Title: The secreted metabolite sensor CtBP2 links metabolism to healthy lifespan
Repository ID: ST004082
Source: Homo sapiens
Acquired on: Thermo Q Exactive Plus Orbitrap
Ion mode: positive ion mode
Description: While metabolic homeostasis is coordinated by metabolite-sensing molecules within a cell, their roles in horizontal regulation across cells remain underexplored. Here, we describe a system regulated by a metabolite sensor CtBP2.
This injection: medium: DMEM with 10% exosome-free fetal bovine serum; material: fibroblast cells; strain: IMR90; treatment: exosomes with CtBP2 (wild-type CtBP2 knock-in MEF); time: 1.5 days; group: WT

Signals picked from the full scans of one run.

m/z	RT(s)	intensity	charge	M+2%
61.028	99	2.1e5	1	-
150.969	185	1.7e5	1	-
622.029	193	1.2e6	-	-
290.847	195	1.1e7	1	22
206.886	195	7.3e6	1	15
542.731	195	5.1e6	1	36
458.769	195	4.6e6	1	30
374.808	195	3.5e6	1	24
626.692	195	2.0e6	1	38
710.652	195	1.1e6	1	51
668.673	195	7.2e5	-	-
794.613	195	6.1e5	1	60
752.632	195	5.3e5	-	-
878.574	195	4.0e5	1	66
584.711	195	3.9e5	-	-
836.593	195	3.5e5	-	-
122.924	195	1.2e7	1	11
669.672	195	6.0e5	1	20
753.632	195	5.2e5	1	24
837.592	195	4.1e5	1	26
585.710	195	3.2e5	1	14
60.302	195	2.9e5	-	-
546.726	196	3.6e5	1	-
65.060	196	3.2e5	-	-
462.765	196	2.4e5	1	14
630.688	196	1.5e5	1	18
122.924	197	7.0e6	-	-
124.922	197	1.2e6	1	5
294.843	197	2.8e5	1	-
659.985	198	8.1e5	1	-
65.060	198	3.0e5	1	-
122.924	202	4.2e5	-	-
708.112	210	1.9e5	1	2
102.115	211	2.2e5	-	-
166.986	245	2.5e6	1	1
130.965	245	9.6e5	-	-
116.986	245	8.9e5	-	-
153.007	245	6.2e5	1	1
138.991	245	6.0e5	-	-
146.996	245	5.1e5	-	-
165.007	245	4.7e5	1	-
88.952	245	2.7e5	-	-
209.033	245	1.7e5	1	-
194.981	245	1.6e5	-	-
84.960	246	6.8e6	1	1
102.970	246	1.3e6	-	-
134.996	246	9.0e5	1	1
120.981	246	7.8e5	-	-
65.060	246	3.4e5	1	1
622.029	248	9.1e5	-	-
166.986	251	1.8e5	-	-
681.076	258	3.4e5	1	2
226.951	258	2.7e6	1	1
294.938	258	1.0e6	1	2
362.926	258	8.0e5	1	2
430.913	258	6.8e5	1	2
498.901	258	4.5e5	1	2
566.888	258	2.9e5	1	3
634.875	258	1.8e5	1	3
90.977	259	2.2e6	1	-
644.010	259	4.0e5	1	2
137.029	263	7.7e6	1	14
101.008	263	5.7e6	-	-
132.998	263	3.1e6	1	12
147.014	263	1.4e6	1	13
114.987	263	8.7e5	1	13
128.019	263	4.5e5	1	12
131.019	263	3.8e5	1	14
142.035	263	2.9e5	1	10
152.009	263	2.7e5	1	3
286.958	263	1.8e5	1	38
119.019	264	2.2e7	1	14
133.034	264	9.9e6	1	1
165.024	264	3.6e6	1	13
120.019	264	3.1e6	1	2
247.015	264	2.3e6	1	27
218.983	264	1.9e6	1	25
153.042	264	1.3e6	1	1
152.046	264	1.2e6	1	4
134.035	264	1.2e6	1	4
234.996	264	7.7e5	1	6
234.000	264	6.2e5	1	13
248.015	264	4.9e5	1	13
219.984	264	4.2e5	1	16
179.040	264	3.5e5	1	10
346.979	264	1.7e5	1	45
119.019	264	1.8e7	1	17
137.029	264	7.1e6	1	15
105.003	264	4.1e6	1	13
151.009	264	2.2e6	1	13
68.982	264	7.3e5	1	15
65.060	264	4.9e5	-	-
88.990	264	3.7e5	-	-
87.993	264	3.3e5	1	-
133.034	265	3.7e6	1	3
149.029	265	6.0e5	1	16
102.009	265	3.5e5	-	-
137.029	266	6.0e6	1	-
166.027	266	1.9e5	-	-
105.003	266	1.1e6	-	-
